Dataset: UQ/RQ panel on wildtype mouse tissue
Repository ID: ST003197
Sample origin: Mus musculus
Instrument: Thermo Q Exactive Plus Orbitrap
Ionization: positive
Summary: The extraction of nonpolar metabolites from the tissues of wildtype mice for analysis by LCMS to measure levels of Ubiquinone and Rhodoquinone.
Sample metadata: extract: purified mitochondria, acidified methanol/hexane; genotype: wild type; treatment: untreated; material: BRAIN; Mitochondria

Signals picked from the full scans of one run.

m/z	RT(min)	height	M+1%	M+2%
632.636	5.47	4.3e5	50	-
628.376	5.47	3.1e5	43	9
918.777	5.47	2.2e5	61	22
614.625	5.47	1.9e5	-	-
944.787	5.47	1.4e5	70	-
869.723	5.47	1.3e5	59	42
895.735	5.47	1.3e5	82	79
608.637	5.48	2.2e5	45	-
721.581	5.51	1.5e5	-	-
699.597	5.52	7.2e5	49	16
968.772	5.55	8.9e5	69	26
994.794	5.55	1.2e5	71	52
974.752	5.56	1.8e5	37	13
926.769	5.56	1.2e5	73	52
972.772	5.57	4.8e5	74	-
685.390	5.57	2.2e5	41	-
977.725	5.57	1.9e5	-	-
833.583	5.68	1.4e5	-	-
812.657	5.69	7.6e5	62	22
795.630	5.69	6.0e5	60	20
817.610	5.69	3.4e5	65	24
834.595	5.70	1.6e5	59	30
944.772	5.79	2.0e5	71	-
893.712	5.79	1.5e5	-	-
897.755	5.79	1.3e5	63	-
920.793	5.80	3.2e5	60	29
946.805	5.80	2.2e5	52	-
871.741	5.80	1.8e5	67	23
925.750	5.80	1.4e5	69	-
662.683	5.80	1.3e5	48	-
888.770	5.80	1.2e5	57	-
621.631	5.80	1.1e5	-	-
895.764	5.81	1.3e5	-	-
636.668	5.89	1.8e5	50	26
996.803	5.93	1.9e5	70	27
946.788	5.98	1.6e5	66	49
920.773	5.99	2.4e5	78	-
895.746	6.02	1.5e5	-	-
861.678	6.05	2.7e5	-	-
862.680	6.05	2.6e5	42	-
980.280	6.05	1.7e5	-	-
844.744	6.08	1.2e5	62	27
870.749	6.09	2.4e5	63	26
981.280	6.09	1.6e5	95	60
896.767	6.10	3.2e5	59	26
758.223	6.15	9.8e5	73	61
972.804	6.23	1.3e5	69	-
880.723	6.36	4.2e5	69	25
863.696	6.36	2.7e5	67	23
885.673	6.36	1.5e5	71	28
922.789	6.47	4.4e5	67	32
943.716	6.47	1.2e5	64	40
927.743	6.47	1.2e5	68	40
896.773	6.50	2.1e5	69	-
898.781	6.54	3.4e5	59	28
903.734	6.55	1.4e5	59	-
846.757	6.56	1.6e5	63	30
872.773	6.58	2.8e5	66	27
877.726	6.58	1.2e5	54	-
893.697	6.58	1.2e5	60	-
612.607	6.78	1.6e5	-	-
640.589	6.94	3.9e5	44	-
610.575	7.03	2.0e5	42	-
612.611	7.04	2.2e5	-	-
900.805	7.07	2.6e5	58	-
905.759	7.07	1.3e5	63	-
874.788	7.10	3.3e5	64	25
879.750	7.11	1.8e5	65	22
895.715	7.12	1.6e5	63	40
832.242	7.13	6.6e5	79	70
853.727	7.14	1.2e5	61	24
848.772	7.15	1.9e5	59	-
836.241	7.16	1.3e5	42	-
664.625	7.45	1.3e5	-	-
668.620	7.47	5.6e5	-	-
669.623	7.50	2.6e5	27	-
696.651	7.51	5.4e5	-	-
638.607	7.51	3.6e5	46	-
697.655	7.55	2.4e5	-	-
902.824	7.72	1.6e5	64	-
666.640	7.76	2.5e5	48	-
876.804	7.77	1.9e5	62	27
850.791	7.86	1.2e5	61	-
907.262	8.52	2.0e5	-	-
906.261	8.54	2.2e5	-	-
908.260	8.56	1.7e5	-	-
668.621	9.15	1.5e5	45	14
696.651	9.22	1.4e5	47	-
608.387	9.70	4.9e5	30	7
652.413	9.70	3.1e5	36	-
696.439	9.70	2.1e5	32	12
613.341	9.70	1.4e5	31	-
740.458	9.70	1.3e5	-	-
856.594	9.70	1.4e5	-	-
862.522	9.70	1.4e5	-	-
840.555	9.70	1.0e6	56	19
809.596	9.70	1.1e5	-	-
836.622	9.71	2.9e5	-	-
897.476	9.71	1.5e5	-	-
937.539	9.71	1.2e5	-	-
926.758	9.71	1.9e5	-	-
889.529	9.71	1.4e5	67	58
821.444	9.73	3.1e5	-	-
896.483	9.73	1.2e5	-	-
895.485	9.74	1.1e5	-	-
900.742	9.74	5.2e5	59	17
944.485	9.74	2.7e5	83	-
894.462	9.74	1.4e5	-	-
869.458	9.74	2.5e5	73	-
820.445	9.75	2.3e5	-	-
822.444	9.75	2.1e5	-	-
893.457	9.75	1.5e5	-	-
857.405	9.75	1.2e5	-	-
819.611	9.75	1.5e5	-	-
868.459	9.75	1.8e5	-	-
834.606	9.75	1.8e6	53	-
769.570	9.75	1.4e5	-	-
786.607	9.76	2.2e6	-	-
792.589	9.76	1.5e6	-	-
789.630	9.76	4.6e5	-	-
820.620	9.76	4.3e5	-	-
784.597	9.76	3.0e5	-	-
818.605	9.76	2.7e5	-	-
946.499	9.76	1.6e5	-	-
788.624	9.77	1.0e6	-	-
793.594	9.77	7.6e5	-	-
821.623	9.77	2.1e5	-	-
785.603	9.77	1.3e5	-	-
764.523	9.77	4.7e6	48	-
880.498	9.77	1.8e5	82	-
759.572	9.77	2.5e5	-	-
795.611	9.77	1.2e5	-	-
790.540	9.78	1.4e6	51	-
968.490	9.78	1.2e5	75	-
836.537	9.79	1.6e6	-	-
623.504	9.79	3.7e5	-	-
814.553	9.80	6.6e5	30	-
624.507	9.80	1.8e5	-	-
837.542	9.80	8.4e5	48	17
943.491	9.84	2.0e5	-	-
867.457	9.84	1.2e5	-	-
942.482	9.85	1.7e5	-	-
866.457	9.85	2.2e5	-	-
965.484	9.86	1.4e5	-	-
941.483	9.87	2.9e5	-	-
907.623	9.97	1.4e5	-	-
786.490	10.02	2.0e5	44	-
933.545	10.02	4.4e5	-	-
756.552	10.02	3.2e5	47	-
931.524	10.02	2.1e5	-	-
856.571	10.02	1.7e5	-	-
838.550	10.02	1.6e5	-	-
837.677	10.02	1.5e5	-	-
834.516	10.02	3.3e5	-	-
859.538	10.02	1.5e5	-	-
832.588	10.02	1.5e5	43	-
808.598	10.03	3.2e5	45	-
934.549	10.03	2.4e5	47	-
858.519	10.03	2.1e5	-	-
909.545	10.03	6.7e5	55	-
911.564	10.03	5.0e5	-	-
835.520	10.03	1.6e5	-	-
784.601	10.03	1.9e5	-	-
835.618	10.04	2.8e5	-	-
925.514	10.06	1.3e5	-	-
789.617	10.21	2.8e5	-	-
741.526	10.24	3.3e5	-	-
740.523	10.25	7.3e5	-	-
789.637	10.29	2.6e5	-	-
766.538	10.43	1.5e6	-	-
748.525	10.46	8.8e5	-	-
749.529	10.48	4.6e5	-	-
767.542	10.50	6.6e5	-	-
789.637	10.51	2.8e5	-	-
789.637	10.55	2.9e5	-	-
788.611	10.60	6.3e5	-	-
784.577	10.74	1.3e5	-	-
789.615	10.78	2.6e5	-	-
784.601	10.80	1.4e5	-	-
784.577	10.82	1.3e5	-	-
789.615	10.83	2.5e5	-	-
784.577	10.86	1.2e5	-	-
789.635	10.87	2.7e5	-	-
943.485	10.92	1.4e5	-	-
784.601	11.01	1.2e5	-	-
789.616	11.03	2.4e5	-	-
784.601	11.11	1.2e5	-	-
789.616	11.12	2.4e5	-	-
784.601	11.15	1.2e5	-	-
784.577	11.15	1.2e5	-	-
789.634	11.17	2.6e5	-	-
789.615	11.21	2.5e5	-	-
784.577	11.26	1.2e5	-	-
789.615	11.34	2.6e5	-	-
789.634	11.44	2.6e5	-	-
789.615	11.45	2.6e5	-	-
